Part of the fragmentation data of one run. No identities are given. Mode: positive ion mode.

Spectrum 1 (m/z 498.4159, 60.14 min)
strong (>30%): 171.0139 239.1128
medium (5-30%): 153.0034 155.0190 221.1023 223.1179 391.3056 407.3007 475.3996

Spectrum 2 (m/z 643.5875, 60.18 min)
strong (>30%): 171.0140 391.3057
medium (5-30%): 153.0034 155.0190 389.2901 407.3006 643.5871
weak (<5%): 392.3082

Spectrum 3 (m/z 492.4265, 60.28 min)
strong (>30%): 171.0139 239.1129 475.3996
medium (5-30%): 223.1180 391.3057 407.3008 457.3878 476.4020
weak (<5%): 89.0603 155.0191 221.1022

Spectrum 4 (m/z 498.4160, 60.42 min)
strong (>30%): 171.0139 239.1128
medium (5-30%): 153.0033 155.0190 221.1023 223.1179 391.3056 407.3007 475.3996

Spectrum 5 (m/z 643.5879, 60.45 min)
strong (>30%): 171.0139 391.3056
medium (5-30%): 153.0033 155.0190 392.3079 407.3006 643.5872
weak (<5%): 389.2897

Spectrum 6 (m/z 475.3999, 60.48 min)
strong (>30%): 171.0139 239.1128 391.3056 475.3997
medium (5-30%): 153.0032 155.0190 223.1180 407.3002
weak (<5%): 221.1021

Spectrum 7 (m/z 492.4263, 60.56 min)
strong (>30%): 171.0139 239.1128 475.3994
medium (5-30%): 223.1179 391.3056 407.3008 457.3884 476.4019
weak (<5%): 89.0602 155.0190

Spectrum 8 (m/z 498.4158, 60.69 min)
strong (>30%): 171.0140 239.1129
medium (5-30%): 153.0034 155.0190 221.1023 223.1180 391.3057 407.3007 475.3997

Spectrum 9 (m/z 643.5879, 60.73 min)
strong (>30%): 171.0140 391.3057
medium (5-30%): 153.0034 155.0190 407.3008 643.5869
weak (<5%): 392.3080

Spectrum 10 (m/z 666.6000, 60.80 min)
strong (>30%): 171.0139 391.3056
medium (5-30%): 59.0499 117.0913 153.0034 155.0190 407.3007 497.2723 643.5875
weak (<5%): 496.2693 553.3345

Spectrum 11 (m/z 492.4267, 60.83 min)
strong (>30%): 171.0140 239.1129 475.3998
medium (5-30%): 223.1181 391.3058 407.3008 476.4023
weak (<5%): 155.0191 457.3878

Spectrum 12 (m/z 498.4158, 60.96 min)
strong (>30%): 171.0139 239.1128
medium (5-30%): 153.0034 155.0190 221.1022 223.1180 391.3056 407.3008 475.3996

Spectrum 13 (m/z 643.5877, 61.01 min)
strong (>30%): 171.0139 391.3055
medium (5-30%): 153.0033 155.0190 389.2896 407.3004 643.5870
weak (<5%): 392.3080

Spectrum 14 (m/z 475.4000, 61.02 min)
strong (>30%): 171.0140 239.1129 391.3057 475.3999
medium (5-30%): 153.0033 155.0190 223.1180 407.3007
weak (<5%): 221.1024 362.1878

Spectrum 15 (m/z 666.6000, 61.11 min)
strong (>30%): 171.0140 391.3057
medium (5-30%): 59.0500 153.0034 155.0190 407.3008 497.2726 643.5875
weak (<5%): 553.3357

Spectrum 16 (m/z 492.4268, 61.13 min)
strong (>30%): 171.0139 239.1128 475.3995
medium (5-30%): 221.1022 223.1179 391.3056 407.3007 457.3880 476.4022
weak (<5%): 153.0034

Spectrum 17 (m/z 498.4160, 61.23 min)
strong (>30%): 171.0139 239.1128
medium (5-30%): 153.0033 155.0190 221.1023 223.1180 391.3056 407.3007 475.3997

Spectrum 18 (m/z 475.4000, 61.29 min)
strong (>30%): 171.0139 239.1128 391.3056 475.3997
medium (5-30%): 153.0034 155.0190 221.1022 223.1180 407.3008

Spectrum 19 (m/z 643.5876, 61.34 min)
strong (>30%): 171.0139 391.3056
medium (5-30%): 153.0033 155.0190 389.2896 407.3006 643.5864
weak (<5%): 392.3077

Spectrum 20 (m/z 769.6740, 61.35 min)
strong (>30%): 184.0733 229.0013 247.0119 769.6733
medium (5-30%): 197.0116 213.0064 214.9856 232.9963 267.0898 281.1055 283.0846 297.1003 311.2943 435.2774 449.2930 451.2718 599.5029 600.5067

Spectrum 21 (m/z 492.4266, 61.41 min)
strong (>30%): 171.0140 239.1129 475.3997
medium (5-30%): 155.0191 221.1024 223.1181 391.3058 407.3009 457.3883 476.4022
weak (<5%): 153.0034

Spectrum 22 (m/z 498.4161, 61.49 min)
strong (>30%): 171.0139 239.1128
medium (5-30%): 153.0034 155.0190 223.1180 391.3056 407.3005 475.3997
weak (<5%): 221.1022

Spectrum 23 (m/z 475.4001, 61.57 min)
strong (>30%): 171.0139 239.1127 475.3995
medium (5-30%): 153.0033 155.0190 221.1022 223.1179 391.3055 407.3006

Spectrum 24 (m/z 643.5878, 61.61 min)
strong (>30%): 171.0140 391.3057
medium (5-30%): 153.0034 155.0190 389.2898 392.3078 407.3007 643.5871

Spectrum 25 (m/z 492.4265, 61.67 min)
strong (>30%): 171.0140 239.1129 475.3997
medium (5-30%): 223.1180 391.3057 407.3008 457.3883 476.4023
weak (<5%): 155.0191 221.1024

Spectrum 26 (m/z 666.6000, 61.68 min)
strong (>30%): 171.0139 391.3056
medium (5-30%): 153.0034 155.0190 407.3004 643.5867
weak (<5%): 497.2724

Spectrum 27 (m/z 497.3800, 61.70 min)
strong (>30%): 171.0139 239.1128 391.3058 461.3299 497.3805
medium (5-30%): 71.0862 153.0035 155.0189 221.1023 223.1182 225.0429 227.0227 407.3008 462.3317 475.3996

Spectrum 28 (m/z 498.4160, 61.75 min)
strong (>30%): 171.0139 239.1128
medium (5-30%): 153.0034 155.0190 221.1021 223.1180 391.3057 407.3004 475.3997

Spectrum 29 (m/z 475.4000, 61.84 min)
strong (>30%): 171.0139 239.1128 391.3056 475.3997
medium (5-30%): 153.0033 155.0190 221.1023 223.1179 407.3008

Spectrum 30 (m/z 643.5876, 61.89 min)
strong (>30%): 171.0139 391.3056
medium (5-30%): 153.0031 155.0190 407.3008 643.5874
weak (<5%): 389.2902 392.3092

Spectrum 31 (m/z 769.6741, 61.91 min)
strong (>30%): 184.0733 229.0012 247.0118 769.6734
medium (5-30%): 197.0115 213.0064 214.9857 232.9962 267.0898 281.1057 283.0841 297.1004 311.2943 435.2768 449.2931
weak (<5%): 198.9906 231.0168 248.9911

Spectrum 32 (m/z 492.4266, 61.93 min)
strong (>30%): 171.0139 239.1128 475.3997
medium (5-30%): 223.1181 311.2944 391.3055 407.3009 457.3888 476.4025
weak (<5%): 155.0189

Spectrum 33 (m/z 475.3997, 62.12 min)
strong (>30%): 171.0139 239.1128 391.3056 475.3997
medium (5-30%): 153.0033 155.0189 221.1022 223.1179 407.3002

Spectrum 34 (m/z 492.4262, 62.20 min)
strong (>30%): 239.1129 475.3997
medium (5-30%): 171.0139 223.1180 391.3056 457.3875 476.4015
weak (<5%): 221.1020 407.3005 451.3167

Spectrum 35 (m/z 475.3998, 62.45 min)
strong (>30%): 171.0139 239.1127 391.3054 475.3995
medium (5-30%): 153.0032 155.0190 223.1179 407.3001
weak (<5%): 362.1873

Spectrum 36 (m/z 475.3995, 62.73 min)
strong (>30%): 171.0139 239.1127 391.3055 475.3996
medium (5-30%): 153.0033 155.0189 221.1020 223.1178 407.3017
weak (<5%): 362.1873

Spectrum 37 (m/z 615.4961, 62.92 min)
strong (>30%): 615.4959
medium (5-30%): 283.2633
weak (<5%): 101.0116 119.0636 200.1640 260.7545 310.2820 354.3783 442.9464 486.9226

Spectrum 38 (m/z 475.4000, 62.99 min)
strong (>30%): 171.0139 239.1128 391.3055 475.3996
medium (5-30%): 153.0034 155.0191 221.1026 223.1180 407.3004

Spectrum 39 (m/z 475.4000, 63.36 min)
strong (>30%): 171.0139 239.1128 475.3996
medium (5-30%): 153.0033 155.0189 221.1022 223.1179 391.3057 407.3002

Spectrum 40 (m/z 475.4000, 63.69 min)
strong (>30%): 171.0139 239.1128 391.3055 475.3996
medium (5-30%): 153.0034 155.0189 223.1183 407.3002
weak (<5%): 221.1024 362.1874

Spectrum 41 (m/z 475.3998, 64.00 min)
strong (>30%): 171.0139 239.1128 391.3055 475.3991
medium (5-30%): 153.0033 155.0190 221.1022 223.1179 407.3010

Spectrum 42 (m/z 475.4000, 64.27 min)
strong (>30%): 171.0139 239.1127 391.3058 475.3994
medium (5-30%): 153.0035 155.0188 221.1022 223.1181 407.3001

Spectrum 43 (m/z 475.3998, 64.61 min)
strong (>30%): 171.0139 239.1127 391.3053 475.3990
medium (5-30%): 149.0595 153.0033 155.0190 221.1022 223.1178 407.3004

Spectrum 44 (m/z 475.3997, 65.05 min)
strong (>30%): 171.0139 239.1127 391.3055 475.3997
medium (5-30%): 107.0495 149.0597 153.0033 155.0190 221.1019 223.1180 407.3014

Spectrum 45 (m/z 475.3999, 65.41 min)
strong (>30%): 171.0139 239.1127 391.3054
medium (5-30%): 153.0033 155.0190 221.1021 223.1179 407.3004 475.3998

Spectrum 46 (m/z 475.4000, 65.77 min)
strong (>30%): 171.0138 239.1130 391.3061 475.4001
medium (5-30%): 55.9695 81.0866 82.9593 121.8535 131.1569 153.0034 155.0190 180.8853 223.1182 253.3137 362.0095

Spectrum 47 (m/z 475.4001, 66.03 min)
strong (>30%): 171.0139 239.1128 391.3056 475.3997
medium (5-30%): 153.0033 155.0190 223.1178 407.3005

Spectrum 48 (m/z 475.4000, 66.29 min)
strong (>30%): 171.0139 239.1127 391.3062 475.4001
medium (5-30%): 153.0032 223.1178 270.2643 382.4017
weak (<5%): 119.0642 122.0297

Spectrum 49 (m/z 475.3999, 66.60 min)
strong (>30%): 171.0139 239.1129 475.3998
medium (5-30%): 153.0032 155.0192 221.1024 223.1180 391.3055
weak (<5%): 407.3002

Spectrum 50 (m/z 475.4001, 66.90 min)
strong (>30%): 171.0140 239.1128 475.3992
medium (5-30%): 153.0034 155.0189 223.1180 391.3063
weak (<5%): 407.2993

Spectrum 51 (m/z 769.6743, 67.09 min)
strong (>30%): 213.0065 229.0015 769.6732
medium (5-30%): 197.0118 214.9857 247.0119 267.0898 272.8848 281.1057 283.0850 339.3274 435.2775 449.2929
weak (<5%): 63.9516 166.0383 230.2364 390.3095 602.0434

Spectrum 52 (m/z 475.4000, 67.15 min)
strong (>30%): 171.0139 239.1128 391.3057 475.3996
medium (5-30%): 153.0034 155.0190 223.1179 407.3008
weak (<5%): 221.1025

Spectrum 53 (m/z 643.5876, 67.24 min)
strong (>30%): 171.0140 391.3057
medium (5-30%): 153.0034 155.0191 389.2890 407.3007 643.5873

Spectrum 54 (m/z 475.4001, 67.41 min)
strong (>30%): 171.0139 239.1128 391.3055 475.3997
medium (5-30%): 153.0033 155.0190 223.1181 407.3008
weak (<5%): 221.1022

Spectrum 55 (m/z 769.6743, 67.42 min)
strong (>30%): 229.0013 769.6732
medium (5-30%): 197.0117 198.9907 213.0065 214.9855 232.9966 247.0118 267.0896 281.1048 283.0845 297.1005 299.0798 435.2781 449.2923

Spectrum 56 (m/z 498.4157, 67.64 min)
strong (>30%): 171.0139 239.1127
medium (5-30%): 153.0032 155.0190 221.1021 223.1179 391.3055 407.3001 475.3993

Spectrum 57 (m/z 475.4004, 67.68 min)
strong (>30%): 171.0138 239.1127 391.3054 475.3994
medium (5-30%): 153.0033 155.0189 223.1178 407.3004
weak (<5%): 221.1020

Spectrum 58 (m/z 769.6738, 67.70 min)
strong (>30%): 229.0013 247.0117 769.6734
medium (5-30%): 184.0733 197.0115 198.9910 213.0064 214.9855 231.0167 232.9963 267.0896 281.1053 283.0845 297.1000 299.0796 435.2772 449.2924 451.2718

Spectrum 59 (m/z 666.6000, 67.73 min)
strong (>30%): 171.0139 391.3054
medium (5-30%): 153.0033 155.0190 194.0299 389.2898 407.3005 643.5871

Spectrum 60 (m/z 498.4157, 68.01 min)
strong (>30%): 171.0139 239.1127
medium (5-30%): 153.0033 155.0190 221.1022 223.1178 391.3056 407.3001 475.3995

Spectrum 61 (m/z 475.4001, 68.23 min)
strong (>30%): 171.0139 239.1128 391.3055 475.3996
medium (5-30%): 153.0033 155.0190 221.1024 223.1180 407.3010 411.1270 412.1237 429.1375 430.1360

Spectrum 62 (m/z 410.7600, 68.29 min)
strong (>30%): 319.1942 337.2047
medium (5-30%): 86.0970 320.1977 321.2097 338.2081 339.2209
weak (<5%): 163.0155 321.2276

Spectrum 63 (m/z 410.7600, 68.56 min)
strong (>30%): 319.1940 337.2045
medium (5-30%): 86.0970 320.1973 321.2095 338.2079 339.2207

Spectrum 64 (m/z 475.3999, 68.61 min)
strong (>30%): 171.0139 239.1128 391.3056 412.1238 475.3995
medium (5-30%): 153.0033 155.0190 221.1022 223.1180 405.1613 406.1650 430.1348
weak (<5%): 394.1132 407.3007

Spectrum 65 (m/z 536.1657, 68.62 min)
strong (>30%): 299.0617
medium (5-30%): 91.0579 149.0449 167.0556 223.0636 239.0947 281.0509 300.0618 344.9764 355.0695 359.0284 415.0368

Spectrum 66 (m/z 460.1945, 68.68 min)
strong (>30%): 391.1459 419.0873
medium (5-30%): 108.0447 373.1353 396.1515 409.1566 414.1621
weak (<5%): 337.1131

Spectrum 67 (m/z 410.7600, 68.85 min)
strong (>30%): 319.1943 337.2048
medium (5-30%): 86.0970 163.0155 320.1978 338.2084 339.2206
weak (<5%): 320.8303 321.2096

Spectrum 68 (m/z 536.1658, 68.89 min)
strong (>30%): 299.0615
medium (5-30%): 91.0579 149.0448 167.0554 223.0634 239.0947 281.0509 300.0618 344.9762 355.0694 359.0281 415.0363

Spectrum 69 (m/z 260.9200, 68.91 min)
strong (>30%): 219.0541 237.9083
medium (5-30%): 149.0121 149.0233 191.0591 194.0112 197.0121 219.8979 237.0648 255.9188
weak (<5%): 119.0858 143.1066 209.0697 215.0229 220.0280 223.0485 238.0008

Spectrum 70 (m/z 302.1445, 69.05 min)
strong (>30%): 237.9082
medium (5-30%): 219.8977 232.9646 245.0784 250.9752 255.9187 302.1442

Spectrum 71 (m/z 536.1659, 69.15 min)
strong (>30%): 299.0616
medium (5-30%): 91.0579 149.0449 167.0554 223.0636 239.0949 281.0508 300.0621 344.9763 359.0282 415.0365

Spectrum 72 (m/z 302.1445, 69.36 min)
strong (>30%): 237.9082 302.1442
medium (5-30%): 166.9802 219.8975 224.8979 232.9644 245.0783 250.9751 255.9187 256.8808
weak (<5%): 206.8875 250.8934 261.1117 278.8885

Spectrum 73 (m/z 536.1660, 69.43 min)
strong (>30%): 299.0616
medium (5-30%): 91.0579 149.0449 167.0554 223.0638 239.0950 281.0510 300.0626 344.9764 359.0283 415.0365
weak (<5%): 355.0709

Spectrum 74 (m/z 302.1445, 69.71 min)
strong (>30%): 237.9082 302.1443
medium (5-30%): 166.9802 219.8976 224.8983 245.0787 250.8941 255.9187 256.8815 260.9674 261.1110 278.8721 278.8885
weak (<5%): 251.8855 262.0498

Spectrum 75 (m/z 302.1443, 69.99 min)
strong (>30%): 166.9801 237.9081 302.1441
medium (5-30%): 164.9844 206.8877 219.8977 224.8983 232.0387 245.0785 250.8935 251.8852 255.8810 255.9185 256.8826 260.9671 261.1111 278.8886
weak (<5%): 113.9639

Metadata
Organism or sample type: Aspergillus nidulans
Instrument: Q Exactive
Preparation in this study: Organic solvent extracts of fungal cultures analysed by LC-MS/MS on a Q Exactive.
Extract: organic solvent extract
Strain: FGSC A4
Genotype: wild type
Study: Effect of HDAC inhibition on metabolome of Aspergillus nidulans and discovery of many aspercryptins
MassIVE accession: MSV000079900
